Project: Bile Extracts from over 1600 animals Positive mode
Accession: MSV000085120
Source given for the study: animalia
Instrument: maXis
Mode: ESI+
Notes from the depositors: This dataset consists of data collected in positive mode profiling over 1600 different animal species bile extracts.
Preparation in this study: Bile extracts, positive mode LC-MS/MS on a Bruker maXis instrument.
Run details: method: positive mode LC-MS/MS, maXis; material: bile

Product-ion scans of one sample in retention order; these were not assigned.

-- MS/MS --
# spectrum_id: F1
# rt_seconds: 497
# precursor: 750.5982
Product m/z	rel. int.
158.9650	40
171.0033	21
184.0726	358
185.0744	54
189.0149	52
226.9301	28
226.9532	52
301.1388	105
302.1352	26
360.3171	22
413.2651	999
414.2670	295
415.2754	40

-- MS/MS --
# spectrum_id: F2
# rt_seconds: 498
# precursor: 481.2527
Product m/z	rel. int.
147.1185	58
172.0062	56
189.0147	163
301.1442	418
302.1414	85
401.1764	53
413.1770	135
413.2677	999
414.2761	227
441.3205	96
447.3356	109
478.3279	55

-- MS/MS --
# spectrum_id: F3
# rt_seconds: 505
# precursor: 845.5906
Product m/z	rel. int.
120.9671	40
176.0079	75
184.0705	310
200.9519	54
226.9496	73
278.2719	56
306.3132	180
361.2745	40
413.2616	195
414.2717	70
415.2833	41
426.2447	41
426.2737	86
427.2797	999
428.2832	297
429.2877	37
439.2758	65
441.2962	857
442.2973	353
451.3623	45
463.2237	48
477.3531	39
481.2269	174
482.2422	55
536.2592	84
538.2927	37
786.5020	50
787.5388	40

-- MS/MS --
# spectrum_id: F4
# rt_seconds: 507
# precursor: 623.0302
Product m/z	rel. int.
125.9888	106
184.0756	83
216.9160	71
226.9527	118
243.9471	92
247.9317	77
287.9292	92
288.9349	74
289.9449	100
331.9555	132
351.9354	83
351.9644	93
352.9503	108
393.9709	283
395.9705	107
413.9806	205
415.9728	262
435.9714	81
455.9888	249
475.9494	85
475.9896	233
477.9896	430
478.9882	91
540.0033	947
540.9772	109
541.0118	167
558.0214	450
623.0281	999

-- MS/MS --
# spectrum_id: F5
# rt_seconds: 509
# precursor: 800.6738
Product m/z	rel. int.
184.0722	999
185.0745	82
301.1375	76
413.2640	616
414.2638	101

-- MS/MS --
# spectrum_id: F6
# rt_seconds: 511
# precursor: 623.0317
Product m/z	rel. int.
125.9896	79
226.9523	130
236.2269	75
269.9322	76
274.9306	85
289.9296	86
290.9304	75
331.9510	180
351.9607	104
352.9534	75
354.9258	72
373.9541	72
391.9423	74
391.9800	82
393.9638	401
413.9760	173
415.9739	154
416.9565	135
455.9858	167
475.9812	131
477.9963	340
478.9830	89
494.0126	80
539.9273	75
540.0060	957
541.0128	155
558.0103	267
623.0373	999

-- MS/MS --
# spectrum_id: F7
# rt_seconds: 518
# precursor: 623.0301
Product m/z	rel. int.
200.9455	77
216.9344	81
226.9551	166
245.9389	76
287.9505	85
289.9550	79
290.9360	78
311.2905	72
331.9466	217
333.9352	116
338.3432	137
351.9646	88
353.9607	73
373.9545	76
393.9720	296
413.9323	87
413.9731	123
415.9735	192
455.9747	200
457.9836	87
475.9933	293
477.9883	373
539.9205	184
540.0049	999
541.0046	168
558.0203	515
560.0212	73
623.0352	834

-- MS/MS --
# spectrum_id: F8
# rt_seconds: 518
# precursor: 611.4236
Product m/z	rel. int.
111.0826	29
126.0584	32
158.9597	35
200.9516	999
202.9638	33
216.9258	43
225.1024	28
226.9532	42
250.2580	29
270.9859	57
336.9236	124
357.1249	30
404.8448	30
404.8895	41
475.3285	27
540.4278	27
608.4729	28
608.8442	30
609.3375	44
609.4343	67
611.4249	671

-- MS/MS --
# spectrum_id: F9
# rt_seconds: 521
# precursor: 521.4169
Product m/z	rel. int.
155.0766	49
184.8901	73
213.0625	51
213.0848	102
296.2745	54
320.8631	74
377.2206	57
377.3006	251
378.2996	171
382.2187	54
519.3976	97
521.4146	999

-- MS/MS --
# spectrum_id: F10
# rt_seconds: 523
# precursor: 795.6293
Product m/z	rel. int.
120.9668	26
146.9814	106
176.0090	35
184.0121	22
184.0726	999
185.0763	43
278.2780	40
340.2900	22
455.3037	37
459.2348	38
612.5610	159
613.5540	60
614.5751	28
736.5529	141
737.4769	21
737.5577	59
738.5709	37

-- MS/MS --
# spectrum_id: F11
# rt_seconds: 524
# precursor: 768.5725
Product m/z	rel. int.
146.9794	122
171.1161	22
184.0717	999
185.0752	35
186.0757	22
203.1809	23
226.9510	185
227.9513	23
371.2429	51
372.2593	26
427.2568	23
433.3622	62
561.5119	34
563.5284	33
583.4955	21
629.5464	23
698.4772	26
707.4785	49
708.5004	23
709.5323	36
766.5665	23
768.5678	38

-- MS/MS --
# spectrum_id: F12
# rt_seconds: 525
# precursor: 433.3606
Product m/z	rel. int.
149.0250	56
158.9619	172
184.8843	116
226.9543	57
252.8752	33
253.8832	35
266.2747	28
321.2427	49
433.3611	999

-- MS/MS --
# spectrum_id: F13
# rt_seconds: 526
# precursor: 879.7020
Product m/z	rel. int.
146.9843	26
226.9526	36
433.3616	999
434.3682	234
435.3435	55
469.3246	169
470.3227	56

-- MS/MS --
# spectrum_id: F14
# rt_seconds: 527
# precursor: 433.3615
Product m/z	rel. int.
158.9633	190
182.8937	55
184.8893	203
185.8923	41
226.9484	115
252.8721	51
289.1710	55
431.2371	56
431.2909	41
433.3590	999

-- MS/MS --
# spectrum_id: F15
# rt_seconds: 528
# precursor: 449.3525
Product m/z	rel. int.
149.0218	999
150.0271	115
167.0382	73
407.3284	57
449.3557	516

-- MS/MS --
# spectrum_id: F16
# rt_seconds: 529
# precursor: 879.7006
Product m/z	rel. int.
158.9618	25
184.0712	66
200.9496	117
226.9503	134
270.9812	28
283.0084	24
305.9811	40
336.9293	65
404.8893	40
410.8201	28
431.3552	52
433.2760	60
433.3599	999
434.3661	283
435.3585	48
437.1917	33
449.3429	47
466.1917	24
469.1827	24
469.3264	251
470.3432	62
472.9014	35
478.8618	24
510.2017	26
742.5433	28
742.5790	36
808.6114	27
876.5294	30

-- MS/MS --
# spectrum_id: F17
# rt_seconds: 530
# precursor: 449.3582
Product m/z	rel. int.
148.9660	45
149.0217	283
150.0267	37
176.0341	61
176.0605	40
184.8952	54
337.2310	100
447.3493	37
449.3562	999

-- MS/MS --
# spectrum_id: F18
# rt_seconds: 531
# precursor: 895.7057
Product m/z	rel. int.
146.9813	25
158.9641	25
184.0627	22
200.9528	27
226.9488	56
352.9113	23
420.8878	32
447.3348	34
448.3424	34
449.3570	999
450.2866	33
450.3583	300
451.3620	32
469.3162	160
470.3310	67

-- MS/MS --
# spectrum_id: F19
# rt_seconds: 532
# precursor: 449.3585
Product m/z	rel. int.
149.0179	200
158.9604	91
184.8527	66
184.8881	80
337.1790	78
337.2472	89
447.2846	105
447.3515	194
449.3567	999

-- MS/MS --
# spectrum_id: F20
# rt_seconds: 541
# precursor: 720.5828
Product m/z	rel. int.
121.1002	36
147.1201	59
149.1300	40
151.1482	33
161.1309	68
165.1595	39
174.9439	57
175.1389	50
177.1652	39
184.0716	999
185.0774	77
189.1521	37
200.9479	136
226.9483	74
242.8371	31
242.9450	59
243.9403	30
244.1974	31
244.9838	57
246.2249	38
259.2328	58
293.2026	35
310.9261	61
369.3538	159
370.3339	46
378.8989	42
717.5981	43
718.5469	42

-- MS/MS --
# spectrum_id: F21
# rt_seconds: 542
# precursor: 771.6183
Product m/z	rel. int.
124.9980	26
146.9828	33
158.9480	21
158.9669	74
184.0733	999
185.0786	42
200.9561	30
216.9208	27
226.9501	260
228.0637	23
294.9425	35
313.2491	23
339.2903	34
340.2884	21
362.9200	46
371.2579	172
372.2550	38
376.2562	21
403.2709	26
739.5645	24
740.5862	24
769.6139	33
771.6287	162

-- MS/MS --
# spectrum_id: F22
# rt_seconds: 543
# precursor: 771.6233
Product m/z	rel. int.
146.9792	35
158.9624	32
184.0722	999
185.0759	59
200.9522	24
226.9534	197
294.9432	21
339.2776	96
362.9284	48
371.2533	240
372.2201	25
372.2560	48
403.2744	41
430.9180	24
739.6060	36
767.5718	20
771.6259	177

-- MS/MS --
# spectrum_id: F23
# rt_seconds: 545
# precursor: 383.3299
Product m/z	rel. int.
95.0856	110
109.0979	85
123.1153	78
128.0610	53
133.0992	53
135.1174	113
143.0835	75
147.1107	53
149.0951	100
149.1347	54
157.0804	74
157.1017	98
161.0919	145
162.0907	47
163.1092	59
163.1476	78
173.1296	46
175.1095	43
185.8848	47
189.1261	67
191.1823	60
193.1886	80
199.1056	39
229.1438	50
247.2426	155
365.3218	44
383.3255	999

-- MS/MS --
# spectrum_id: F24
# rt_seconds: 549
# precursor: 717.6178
Product m/z	rel. int.
110.1071	111
121.0995	77
134.9931	72
135.1107	86
147.1180	102
161.1178	122
161.1370	160
164.9138	118
173.1340	114
174.9473	139
175.1535	72
177.1503	91
184.0712	999
200.9530	221
215.1709	80
216.9265	133
226.9443	169
232.9025	179
233.2271	103
242.9337	91
252.8694	75
310.8421	78
310.9292	164
369.3452	477
370.3316	88
378.8882	86
378.9218	78
715.5540	92

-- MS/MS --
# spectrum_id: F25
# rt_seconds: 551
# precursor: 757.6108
Product m/z	rel. int.
146.9781	60
148.9233	34
157.1074	36
175.1463	44
184.0341	57
184.0728	664
200.9478	34
216.9141	47
226.9525	142
294.9390	44
371.2525	858
372.2545	239
387.2182	46
387.2548	44
389.2587	246
390.2390	41
390.2764	75
573.4931	38
574.4938	39
697.4439	35
697.4911	43
739.4915	50
739.6005	215
740.6006	122
754.5482	44
755.5023	61
755.6265	55
757.6130	999

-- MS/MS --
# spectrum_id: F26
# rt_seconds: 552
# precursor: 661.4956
Product m/z	rel. int.
207.1326	57
218.9171	112
218.9772	52
226.9520	118
230.0342	50
253.8600	49
264.1840	55
270.3174	54
277.2183	68
302.2493	52
321.2329	74
378.1874	49
593.2579	49
658.5002	77
659.4337	59
659.4789	121
659.5411	167
661.4964	999

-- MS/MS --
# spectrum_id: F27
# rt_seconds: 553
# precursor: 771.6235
Product m/z	rel. int.
146.9767	27
158.9614	65
184.0370	34
184.0672	152
185.0704	50
195.0931	24
200.9364	37
226.9514	292
294.9463	41
339.2889	26
362.9245	58
369.3255	26
371.2533	999
372.1856	28
372.2499	285
373.2587	77
403.2798	182
404.2693	39
437.2013	26
564.5442	25
739.5933	144
740.6190	51
741.5848	24
767.5627	25
769.5178	37
769.5692	57
769.7149	26
771.6230	803

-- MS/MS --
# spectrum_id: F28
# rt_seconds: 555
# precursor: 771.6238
Product m/z	rel. int.
123.0425	36
146.9815	55
158.9636	136
159.9499	35
178.8971	37
184.0264	40
184.0725	528
200.9546	99
226.9533	813
228.9436	43
294.9476	47
339.2902	77
362.9265	64
369.3543	55
371.1879	63
371.2580	999
372.2123	61
372.2570	248
403.2083	43
403.2776	235
404.2859	36
430.9045	44
433.3595	45
739.5898	100
740.6028	72
757.6285	43
769.5682	121
771.6302	933

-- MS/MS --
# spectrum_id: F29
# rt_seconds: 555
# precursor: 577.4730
Product m/z	rel. int.
111.0381	41
142.9362	57
158.9664	66
163.0444	48
164.9154	44
226.2143	43
327.2333	57
433.3135	80
433.3638	378
434.3675	152
574.4830	42
575.2642	50
575.3840	76
575.4256	99
577.4761	999

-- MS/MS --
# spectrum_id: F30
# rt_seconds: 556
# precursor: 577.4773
Product m/z	rel. int.
135.0045	50
142.9375	122
164.0787	52
200.9515	70
282.1743	47
327.2358	71
352.3428	45
371.1666	46
408.2641	44
413.0245	45
433.3650	188
434.3592	114
434.3997	44
575.2596	115
575.3800	71
575.4479	47
577.4791	999

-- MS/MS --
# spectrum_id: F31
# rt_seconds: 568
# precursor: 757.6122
Product m/z	rel. int.
146.9825	128
158.9613	104
184.0724	999
185.0788	57
200.9541	60
216.9060	122
216.9223	153
221.0284	41
226.9494	294
294.9313	74
328.8459	42
352.8931	79
352.9141	99
362.9124	57
371.1920	55
371.2579	500
372.2426	55
387.2519	110
388.2488	42
389.2651	119
420.8957	46
436.8907	48
654.4277	49
687.4415	58
739.6221	46
740.6093	54
755.5161	57
757.6110	288

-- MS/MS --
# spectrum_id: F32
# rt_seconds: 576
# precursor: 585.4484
Product m/z	rel. int.
120.0025	31
135.0040	52
158.9638	87
184.8843	40
190.9214	55
200.9474	65
216.9018	30
216.9255	52
226.9518	59
244.9799	34
270.9822	33
296.8339	37
315.1531	38
514.3761	36
529.3734	132
541.4479	35
583.5139	36
585.4484	999

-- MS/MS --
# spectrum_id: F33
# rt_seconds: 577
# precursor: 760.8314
Product m/z	rel. int.
124.9980	42
158.9636	97
176.1157	24
184.0146	37
184.0733	999
185.0715	44
200.9522	111
216.9241	219
218.9177	93
226.9504	423
284.9064	44
294.9471	39
352.8557	24
352.8974	79
353.9153	36
362.9182	31
371.2575	122
372.2489	29
373.2256	28
389.1889	29
389.2682	57
420.8920	32
693.5575	34
739.5998	76
757.5794	75
757.6258	91
758.4003	26
758.6191	100

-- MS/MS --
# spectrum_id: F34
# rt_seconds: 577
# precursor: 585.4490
Product m/z	rel. int.
107.9558	33
135.0050	39
158.9660	131
175.9518	46
176.0656	41
184.8861	32
216.9311	56
226.9542	96
243.9346	38
244.9845	42
245.9831	39
248.9815	33
270.9150	39
291.9681	32
326.8869	51
327.1943	32
328.2202	35
342.3719	33
395.2469	33
471.3131	32
504.3200	46
529.3215	43
529.3761	78
530.3922	87
585.4494	999

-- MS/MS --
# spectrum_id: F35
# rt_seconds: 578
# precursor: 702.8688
Product m/z	rel. int.
107.9639	21
158.9623	207
184.0792	29
191.1690	20
200.9543	26
226.9519	999
294.9334	26
362.9295	112
473.2968	21
645.3681	21

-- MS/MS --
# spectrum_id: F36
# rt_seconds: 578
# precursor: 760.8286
Product m/z	rel. int.
125.0025	49
158.9601	79
184.0731	999
185.0732	69
186.0653	35
200.9523	89
216.8943	38
216.9251	345
218.9157	67
226.9516	363
227.9394	29
286.9102	30
294.9093	29
296.9778	29
336.9131	45
352.8032	39
352.8609	28
352.8979	74
362.9103	30
371.2587	119
372.2331	42
389.2654	41
390.2620	43
420.8692	37
739.6097	61
757.5833	83
758.5092	32
758.6146	70

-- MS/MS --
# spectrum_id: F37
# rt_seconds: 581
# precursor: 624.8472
Product m/z	rel. int.
158.9635	147
200.9202	42
200.9557	106
216.9182	247
217.9253	33
218.9178	99
226.9510	249
253.1444	40
254.1384	41
269.9329	41
271.9415	35
274.9249	35
311.2954	38
329.9548	43
340.3521	35
341.3579	39
351.9515	37
352.8836	38
415.9602	39
477.9454	46
477.9843	108
540.0048	234
540.9647	34
541.0240	49
558.0114	65
622.0275	999
623.0122	119
623.0415	138

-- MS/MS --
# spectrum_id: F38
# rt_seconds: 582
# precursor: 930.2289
Product m/z	rel. int.
158.9569	43
200.9336	48
200.9567	26
216.9197	73
226.9529	244
270.9770	35
294.9308	56
327.1535	23
352.8570	21
352.8873	44
357.0457	40
360.0428	25
362.9292	77
373.0786	23
393.9037	22
420.8723	39
422.8406	24
464.9544	26
556.8036	22
608.8661	24
660.8095	29
723.4863	23
736.5471	39
789.7938	22
795.5933	22
904.9536	24
914.8322	24
930.2296	999

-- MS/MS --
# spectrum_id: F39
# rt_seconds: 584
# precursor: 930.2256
Product m/z	rel. int.
158.9623	146
175.1411	55
200.9457	71
216.8923	57
216.9179	142
223.0663	56
226.9496	999
270.9542	55
281.0757	55
284.9143	79
290.8731	70
294.9440	68
336.9339	85
341.0729	56
352.8904	153
357.0646	71
362.9229	99
404.9100	58
420.8987	99
430.9059	112
498.8877	79
558.8713	67
670.5827	58
723.2359	57
736.5613	62
795.6282	82
927.7208	79
930.2283	892

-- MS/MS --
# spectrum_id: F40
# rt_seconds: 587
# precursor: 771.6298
Product m/z	rel. int.
109.1007	25
110.0727	34
158.9647	267
169.0025	25
184.0374	27
184.0726	216
200.9514	31
226.8940	55
226.9496	999
227.9556	117
228.9587	43
294.9389	121
313.1708	26
326.8933	31
362.9316	216
371.2563	550
372.2616	113
373.2426	30
387.2560	90
403.2836	166
404.2916	61
430.8892	31
709.5764	25
739.5783	29
769.4426	26
769.5400	32
769.6074	52
771.6294	592

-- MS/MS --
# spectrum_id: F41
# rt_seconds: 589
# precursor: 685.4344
Product m/z	rel. int.
685.4340	999

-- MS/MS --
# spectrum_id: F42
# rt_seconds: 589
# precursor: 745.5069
Product m/z	rel. int.
117.0919	58
134.9999	67
184.0731	384
193.0426	53
200.9527	999
203.0356	62
226.9533	379
227.1516	63
265.2587	54
269.9973	61
270.9743	150
336.9243	259
352.8960	58
397.3856	71
404.9162	81
472.8867	60
611.0673	64
677.3990	52
683.4927	81
685.3837	68
685.4460	258
686.4567	179
743.5483	87
743.6094	85

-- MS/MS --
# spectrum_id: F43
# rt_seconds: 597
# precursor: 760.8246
Product m/z	rel. int.
98.0719	59
101.0702	100
109.1060	35
158.9623	140
184.0724	999
185.0790	90
200.9472	134
216.9252	242
218.9209	81
226.8595	45
226.9498	601
242.9433	44
294.9367	45
352.9068	111
354.8927	70
362.9309	59
371.2233	38
371.2536	105
372.2628	56
384.8856	33
420.8909	52
430.9111	36
431.9179	46
739.5881	65
740.6058	52
757.6097	126
758.5646	74
758.5975	85

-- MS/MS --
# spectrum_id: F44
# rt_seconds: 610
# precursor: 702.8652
Product m/z	rel. int.
158.9638	310
159.9693	24
200.9510	29
226.9496	999
227.9445	21
294.9346	72
362.8913	22
362.9304	141
430.8947	36

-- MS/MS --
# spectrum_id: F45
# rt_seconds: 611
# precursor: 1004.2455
Product m/z	rel. int.
158.9610	124
200.9643	62
226.9514	660
234.9856	43
270.9758	84
294.9417	88
299.0556	81
300.0686	43
356.0554	42
359.0288	80
362.9157	128
367.3116	44
373.0678	52
404.8973	43
422.8889	42
430.9170	210
432.0514	43
462.8775	56
464.9099	52
472.8981	57
498.9160	117
530.8162	65
532.8898	47
566.8554	56
664.4791	46
742.5563	43
866.6154	63
1004.2501	999

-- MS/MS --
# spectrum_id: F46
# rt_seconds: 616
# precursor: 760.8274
Product m/z	rel. int.
101.0694	92
124.9988	86
135.0072	44
158.9629	234
184.0730	999
185.0752	49
200.9510	65
216.8991	71
216.9212	395
218.9147	171
226.9488	650
294.9211	48
329.2586	40
336.9218	56
352.8897	83
371.1923	40
371.2441	78
372.2566	74
389.2694	78
420.8794	70
422.8761	56
517.4637	40
690.5677	46
740.6031	40
757.4786	42
757.5593	91
757.5975	85
758.5870	151

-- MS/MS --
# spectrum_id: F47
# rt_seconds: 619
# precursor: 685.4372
Product m/z	rel. int.
158.9608	119
169.0675	51
200.9542	139
216.9230	160
223.0715	46
225.0221	48
226.9512	297
239.0793	47
319.2259	119
342.0575	46
344.0047	48
355.0634	52
360.0277	57
683.5707	71
683.6520	54
685.4419	999

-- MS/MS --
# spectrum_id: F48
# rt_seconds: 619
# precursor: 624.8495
Product m/z	rel. int.
132.0162	24
158.9687	74
200.9494	56
216.9212	245
218.9182	110
226.9511	342
246.9815	28
253.1330	31
288.1558	24
289.9438	28
291.9130	27
291.9396	24
309.2848	34
311.2960	65
360.9174	24
393.9743	74
414.9590	31
455.9946	56
475.9731	24
477.9642	54
477.9920	91
539.9391	32
539.9970	130
558.0235	58
621.8726	27
622.0325	999
622.4651	25
623.0351	166

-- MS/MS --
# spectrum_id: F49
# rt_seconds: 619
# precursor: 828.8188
Product m/z	rel. int.
109.1004	60
135.0003	58
145.9883	52
158.9595	166
200.9513	105
216.9289	329
226.9524	999
227.9521	79
286.0429	54
294.9391	69
301.1626	60
336.9196	82
352.9058	303
354.9073	67
362.9259	128
396.9535	53
419.0028	68
420.8445	68
420.8740	75
422.8763	97
430.9039	60
433.3101	56
526.3166	52
551.3992	60
560.2227	60
644.5110	54
655.8433	55
825.7977	90

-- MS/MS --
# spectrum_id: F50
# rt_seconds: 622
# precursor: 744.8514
Product m/z	rel. int.
135.0004	109
147.8583	56
174.9525	50
184.0759	150
200.9074	66
200.9500	999
216.9208	52
226.9495	487
227.9461	54
248.9740	63
265.9595	51
268.9379	54
269.9576	59
270.9715	167
301.0800	64
336.9135	354
337.9402	50
338.9543	87
363.2039	101
375.2170	55
404.8913	65
404.9270	84
405.9045	54
609.4771	54
683.4755	51
741.5154	64
742.4968	101
742.5586	93

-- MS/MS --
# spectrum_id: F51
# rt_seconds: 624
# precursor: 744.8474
Product m/z	rel. int.
135.0027	154
158.9432	37
158.9648	100
161.1314	48
200.9498	999
202.9581	41
218.9158	72
226.9070	41
226.9501	216
268.9472	37
269.9803	40
270.9641	100
282.2789	50
310.9371	39
336.9238	196
343.2302	113
357.1924	48
377.2193	47
397.3961	39
404.8759	51
404.9084	104
406.9723	42
472.9752	62
530.2149	39
537.4960	52
679.6169	37
680.5518	38
742.5821	56
